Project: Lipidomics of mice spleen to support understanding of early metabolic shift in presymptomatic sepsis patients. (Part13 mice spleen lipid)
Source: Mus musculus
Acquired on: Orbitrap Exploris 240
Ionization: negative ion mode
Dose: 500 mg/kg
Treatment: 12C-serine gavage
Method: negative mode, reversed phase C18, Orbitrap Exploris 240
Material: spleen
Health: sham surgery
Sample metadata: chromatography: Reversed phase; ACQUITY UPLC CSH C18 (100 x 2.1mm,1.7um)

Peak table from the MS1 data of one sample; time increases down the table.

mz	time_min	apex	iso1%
475.071	1.07	3.0e5	-
427.050	1.07	1.8e5	-
203.074	1.07	1.7e5	-
700.804	1.07	1.2e5	-
632.319	1.07	1.1e5	-
808.262	1.07	1.0e5	54
515.958	1.08	7.9e5	36
571.973	1.08	7.3e5	42
519.995	1.08	6.3e5	39
582.002	1.08	5.6e5	42
544.997	1.08	5.1e5	36
814.060	1.08	4.8e5	69
864.089	1.08	4.7e5	66
530.023	1.08	4.5e5	45
845.165	1.08	4.3e5	68
553.048	1.08	3.4e5	42
518.968	1.08	3.3e5	45
571.054	1.08	2.8e5	31
519.078	1.08	2.8e5	-
600.007	1.08	2.6e5	-
614.346	1.08	2.1e5	-
477.067	1.08	1.9e5	-
470.019	1.08	1.7e5	-
549.010	1.08	1.7e5	-
546.074	1.08	1.7e5	-
589.978	1.08	1.6e5	-
614.020	1.08	1.6e5	48
201.071	1.08	1.3e5	-
694.288	1.08	1.3e5	-
475.053	1.08	1.1e5	-
624.049	1.08	1.1e5	-
227.494	1.08	1.1e5	-
517.968	1.09	6.0e5	-
497.910	1.09	4.4e5	42
547.073	1.09	3.6e5	46
339.200	1.09	3.6e5	21
534.969	1.09	2.9e5	50
547.939	1.09	1.5e5	42
501.905	1.09	1.4e5	-
565.998	1.09	1.3e5	121
